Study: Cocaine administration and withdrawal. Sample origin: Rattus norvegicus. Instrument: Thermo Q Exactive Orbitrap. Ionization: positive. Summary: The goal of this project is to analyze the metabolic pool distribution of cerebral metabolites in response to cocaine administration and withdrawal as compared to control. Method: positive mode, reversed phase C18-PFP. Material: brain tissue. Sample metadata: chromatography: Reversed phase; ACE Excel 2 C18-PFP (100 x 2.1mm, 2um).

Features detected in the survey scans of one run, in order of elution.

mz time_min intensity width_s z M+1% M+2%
662.5 2.93 3.1e4 6 - - -
731.2 2.93 3.0e4 5 - - -
461.5 2.93 2.9e4 2 - - -
864.1 2.93 2.9e4 2 - - -
490.7 2.94 1.2e5 2 - - -
727.0 2.94 9.5e4 4 1 31 -
903.5 2.94 5.7e4 2 - - -
828.8 2.94 5.4e4 3 1 66 -
865.5 2.94 5.4e4 7 - - -
827.8 2.94 5.2e4 2 - - -
854.1 2.94 4.9e4 5 - - -
900.2 2.94 4.6e4 4 1 77 -
413.8 2.94 4.0e4 2 - - -
785.6 2.94 3.9e4 3 - - -
275.5 2.94 3.8e4 2 - - -
850.2 2.94 3.8e4 5 - - -
884.9 2.94 3.7e4 6 1 78 -
965.7 2.94 3.7e4 3 - - -
660.3 2.94 3.5e4 3 - - -
588.1 2.94 3.2e4 4 - - -
925.0 2.94 2.9e4 6 - - -
514.4 2.95 1.0e5 3 - - -
936.6 2.95 5.9e4 6 1 64 -
933.9 2.95 5.6e4 3 1 83 -
276.5 2.95 3.0e4 4 - - -
743.4 2.95 3.0e4 6 - - -
772.1 2.95 3.0e4 3 - - -
953.7 2.95 2.9e4 2 - - -
978.4 2.95 2.8e4 4 - - -
439.8 2.95 1.3e5 2 - - -
876.8 2.95 1.1e5 3 - - -
924.3 2.95 1.0e5 3 - - -
750.2 2.95 7.7e4 2 1 54 -
917.9 2.95 6.8e4 3 1 77 -
919.6 2.95 6.0e4 2 1 58 -
772.3 2.95 5.5e4 3 1 46 -
865.8 2.95 5.2e4 3 1 77 -
689.3 2.95 4.7e4 2 - - -
967.3 2.95 3.7e4 2 - - -
939.7 2.95 3.5e4 4 - - -
930.8 2.95 3.2e4 4 - - -
219.3 2.95 2.8e4 3 - - -
862.6 2.96 1.3e5 2 - - -
705.4 2.96 9.2e4 2 1 42 -
653.2 2.96 8.4e4 4 - - -
863.3 2.96 8.1e4 2 - - -
752.5 2.96 5.9e4 2 1 72 -
687.0 2.96 5.6e4 2 - - -
852.7 2.96 5.4e4 4 - - -
213.0 2.96 4.5e4 6 - - -
715.2 2.96 4.3e4 7 - - -
848.5 2.96 4.3e4 5 - - -
608.6 2.96 4.0e4 9 - - -
951.0 2.96 4.0e4 3 - - -
932.7 2.96 3.6e4 4 - - -
923.0 2.96 3.4e4 7 - - -
907.8 2.96 3.4e4 4 - - -
438.6 2.96 3.3e4 2 - - -
143.2 2.96 3.1e4 52 - - -
718.7 2.96 3.0e4 2 - - -
676.9 2.96 2.8e4 3 - - -
647.5 2.97 1.3e5 4 - - -
654.0 2.97 1.0e5 1 - - -
142.2 2.97 9.4e4 2 - - -
800.7 2.97 9.2e4 2 - - -
663.4 2.97 8.9e4 2 1 56 -
814.2 2.97 8.0e4 4 - - -
845.7 2.97 6.3e4 5 - - -
602.3 2.97 6.0e4 4 - - -
746.2 2.97 5.9e4 2 - - -
644.2 2.97 5.8e4 2 - - -
739.9 2.97 5.5e4 4 - - -
691.4 2.97 5.3e4 5 - - -
812.2 2.97 5.2e4 3 - - -
883.0 2.97 5.1e4 4 - - -
749.4 2.97 5.0e4 4 - - -
686.1 2.97 5.0e4 5 - - -
930.2 2.97 4.8e4 2 - - -
696.9 2.97 4.7e4 4 - - -
943.3 2.97 4.5e4 4 - - -
184.2 2.97 4.3e4 4 - - -
976.2 2.97 4.0e4 2 - - -
415.3 2.97 4.0e4 3 - - -
674.4 2.97 4.0e4 7 - - -
665.0 2.97 3.9e4 1 - - -
997.6 2.97 3.8e4 4 - - -
783.7 2.97 3.7e4 6 - - -
714.7 2.97 3.7e4 3 - - -
779.1 2.97 3.7e4 4 - - -
739.2 2.97 3.6e4 4 - - -
520.0 2.97 3.5e4 3 - - -
515.5 2.97 2.9e4 2 - - -
816.6 2.97 1.1e5 3 - - -
612.3 2.97 9.8e4 5 - - -
645.1 2.97 7.6e4 4 - - -
605.5 2.97 7.4e4 4 - - -
615.9 2.97 5.6e4 3 - - -
491.4 2.97 5.4e4 3 1 39 -
806.1 2.97 4.9e4 3 - - -
748.0 2.97 4.3e4 5 - - -
